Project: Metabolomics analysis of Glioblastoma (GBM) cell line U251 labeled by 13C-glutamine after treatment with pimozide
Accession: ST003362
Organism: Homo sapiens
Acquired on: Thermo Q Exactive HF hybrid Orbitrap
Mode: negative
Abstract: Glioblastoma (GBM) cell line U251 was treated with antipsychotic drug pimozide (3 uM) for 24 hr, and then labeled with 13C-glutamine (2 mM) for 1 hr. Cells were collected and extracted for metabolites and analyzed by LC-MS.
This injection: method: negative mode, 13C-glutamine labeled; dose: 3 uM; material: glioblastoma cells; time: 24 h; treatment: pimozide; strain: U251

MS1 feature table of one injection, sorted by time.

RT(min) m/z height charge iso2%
1.85 176.056 4.2e5 - -
1.85 250.973 3.6e5 - -
1.85 217.015 3.5e5 - -
1.85 253.995 3.4e5 - -
1.85 173.009 3.1e5 - -
1.85 251.989 2.7e5 - -
1.85 280.989 2.4e5 - -
1.85 276.970 1.9e5 - -
1.86 254.988 3.6e5 - -
1.86 177.023 2.2e5 - -
1.86 114.019 9.1e5 - -
1.86 213.002 3.2e5 - -
1.86 285.002 2.1e5 - -
1.86 248.978 1.3e6 1 -
1.86 197.039 9.6e5 1 -
1.86 274.973 5.6e5 - -
1.87 128.960 6.6e5 - -
1.89 238.932 2.4e5 - -
1.98 628.056 3.5e5 - -
1.98 607.077 2.9e5 - -
1.98 213.889 4.5e5 - -
1.98 287.994 2.0e5 - -
2.00 215.886 2.7e5 - -
2.00 255.822 2.6e5 - -
2.01 193.815 2.9e5 - -
2.01 206.002 2.3e5 - -
2.01 158.847 8.4e5 - -
2.01 127.870 2.2e5 - -
2.01 125.873 3.7e5 - -
2.01 257.819 2.4e5 - -
2.02 201.802 5.8e5 - -
2.05 207.837 2.7e5 - -
2.05 161.843 3.4e5 - -
2.05 205.840 3.0e5 - -
2.06 166.833 4.6e5 - -
2.06 163.840 3.1e5 - -
2.14 253.144 2.1e5 1 -
2.14 388.014 1.9e5 - -
2.14 148.044 1.7e6 - -
2.14 289.067 1.0e6 1 -
2.14 391.033 3.7e5 1 -
2.14 311.052 2.9e5 - -
2.14 206.067 2.5e5 - -
2.14 126.936 2.3e5 - -
2.14 271.057 2.4e5 - -
2.15 386.017 5.8e5 - -
2.16 216.031 4.1e5 - -
2.20 293.175 3.6e5 1 -
2.20 199.097 2.7e5 - -
2.21 253.083 1.2e6 1 -
2.21 185.082 3.8e5 1 -
2.21 270.207 3.9e5 1 -
2.21 129.056 2.4e5 - -
2.21 213.015 2.3e5 - -
2.21 211.097 2.0e5 - -
2.22 255.066 3.3e5 1 -
2.24 121.029 4.9e5 1 -
2.24 280.149 8.6e5 - -
2.25 310.163 6.4e5 - -
2.25 279.156 3.7e5 - -
2.25 405.015 1.9e5 - -
2.25 300.135 3.5e5 1 35
2.25 403.020 1.8e5 - -
2.27 152.047 9.9e5 - -
2.27 171.066 3.1e5 - -
2.32 191.011 4.4e5 - -
2.32 364.034 3.7e5 1 -
2.32 330.053 1.9e5 - -
2.33 169.029 3.8e5 - -
2.33 293.893 2.0e5 - -
2.34 127.001 6.7e5 - -
2.35 201.039 4.5e5 - -
2.35 369.051 2.7e5 - -
2.35 132.049 4.3e5 - -
2.35 131.045 2.8e5 - -
2.37 231.062 3.1e5 - -
2.37 254.071 2.9e5 - -
2.37 177.040 2.9e5 - -
2.38 75.009 4.8e5 - -
2.38 264.137 1.8e5 - -
2.39 228.160 1.4e6 1 -
2.39 225.056 2.5e5 - -
2.39 159.103 2.0e5 - -
2.39 157.051 6.4e5 1 -
2.40 145.087 3.3e5 - -
2.40 250.121 3.0e5 - -
2.42 248.023 2.2e5 - -
2.42 113.003 2.4e5 - -
2.43 166.015 4.5e5 - -
2.45 129.019 9.8e5 1 -
2.45 175.016 2.4e5 - -
2.45 253.040 2.3e5 - -
2.45 117.056 2.3e5 - -
2.45 177.023 1.4e6 - -
2.45 178.026 5.0e5 - -
2.45 176.019 3.7e5 - -
2.46 133.033 4.8e5 - -
2.47 173.009 1.7e6 1 -
2.49 160.061 1.4e6 - -
2.49 313.088 9.7e5 - -
